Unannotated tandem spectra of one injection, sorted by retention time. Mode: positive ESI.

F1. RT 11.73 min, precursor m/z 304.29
over 33%: [304.28]
8 to 33%: [256.26]
up to 8%: [60.50,77.51,105.03,105.07,115.23,118.43,130.76,141.13,147.48,173.75,176.83,191.11,222.89,223.89,230.42,236.32,244.83,247.93,256.38,256.43,259.92,264.93,284.42,285.91,286.26,286.79]

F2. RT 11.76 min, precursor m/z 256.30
over 33%: [256.30]
8 to 33%: [185.93,207.87,213.92,222.18,240.19]
up to 8%: [45.72,57.74,59.99,62.55,72.62,74.79,83.31,109.22,121.09,134.17,135.40,145.63,154.24,177.20,182.88,197.08,215.92,222.76,234.74,234.94,236.94,256.33]

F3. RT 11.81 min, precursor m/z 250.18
over 33%: [250.18]
8 to 33%: [117.04,200.07,218.60,233.12]
up to 8%: [49.47,64.03,73.37,83.55,114.76,135.31,138.06,148.08,162.47,165.91,167.92,170.92,176.70,181.43,201.87,221.71,226.95,229.94,230.00,232.21,234.93,250.30]

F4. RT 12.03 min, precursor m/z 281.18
over 33%: [281.17]
8 to 33%: [171.06]
up to 8%: [46.94,92.07,99.05,100.69,115.39,149.02,158.95,166.96,173.06,174.05,174.90,212.07,214.13,219.06,228.95,232.94,238.42,247.23,250.90,251.13,259.89,265.21,278.40,279.15,279.19,281.05]

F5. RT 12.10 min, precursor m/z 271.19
over 33%: [271.19]
8 to 33%: [271.28]
up to 8%: [48.92,51.69,70.72,72.77,105.63,120.38,125.13,128.02,129.95,136.90,142.23,143.98,149.13,160.60,165.39,206.90,238.61,249.46,250.10,253.88,254.97,256.67,260.76,260.87,269.21,270.93]

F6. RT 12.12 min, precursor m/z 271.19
over 33%: [271.19]
up to 8%: [79.31,83.29,103.49,107.09,117.92,127.31,132.94,135.85,149.13,158.96,160.14,169.11,176.19,184.44,196.09,205.19,207.66,211.08,211.98,235.17,244.97,251.20,251.66,252.19,254.20,269.20,271.29]

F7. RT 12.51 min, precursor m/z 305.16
over 33%: [305.15]
8 to 33%: [245.90]
up to 8%: [46.02,79.25,88.83,110.67,137.23,141.46,156.91,161.14,184.89,200.43,202.89,207.09,211.92,226.89,227.55,227.87,234.42,235.84,257.08,257.82,280.86,288.30,302.43,303.23,304.91]

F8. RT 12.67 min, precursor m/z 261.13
over 33%: [261.13]
8 to 33%: [261.19]
up to 8%: [58.29,67.95,68.83,91.14,92.25,97.34,108.55,110.90,142.93,147.11,148.89,154.02,199.56,205.73,217.89,222.01,222.36,235.55,238.84,249.12,250.33,252.22,254.79,256.95,257.72,261.00]

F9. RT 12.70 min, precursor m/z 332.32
over 33%: [332.31]
8 to 33%: [284.29]
up to 8%: [65.71,75.54,100.08,118.09,122.06,122.08,132.65,145.25,154.91,179.87,205.98,206.56,211.87,214.92,246.87,252.28,254.40,285.30,290.30,297.30,301.81,307.96,310.94,316.37,332.02,332.18]

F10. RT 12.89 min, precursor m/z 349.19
over 33%: [349.18]
8 to 33%: [278.68,347.23]
up to 8%: [135.11,179.32,191.45,197.14,199.72,214.16,218.87,229.02,240.40,267.44,273.35,293.96,295.17,297.03,307.86,308.27,311.35,318.79,326.89,328.95,333.07,333.23,347.07,347.18,349.28]

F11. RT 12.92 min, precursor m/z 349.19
over 33%: [349.18]
8 to 33%: [239.73,347.23]
up to 8%: [87.71,122.05,137.89,149.01,175.08,184.55,193.01,213.79,221.00,235.01,238.18,241.77,247.11,248.90,250.59,255.49,259.85,286.87,289.39,304.17,307.05,307.25,325.89,334.13,337.82]

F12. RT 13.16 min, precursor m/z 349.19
over 33%: [349.18]
8 to 33%: [348.98]
up to 8%: [63.77,111.08,124.04,133.03,149.90,155.15,168.60,205.83,219.57,223.89,231.83,249.18,251.92,275.89,277.68,280.87,289.28,289.84,291.26,296.29,305.07,323.56,330.70,333.38,335.34,347.21]

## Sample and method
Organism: Peltigera hymenina (lichen)
Acquired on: maXis
Preparation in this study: Lichen surface scraped with a needle, extracted with organic solvent (50:50 acetonitrile/water), analysed by UHPLC on a C18 column with Maxis Q-TOF, positive ESI, data-dependent MS/MS.
Material: lichen surface scrape
Extract: 50:50 acetonitrile/water
Method: UHPLC C18, Maxis Q-TOF, positive ESI
Dataset: Peltigera sp Lichen Average Surface Scrape
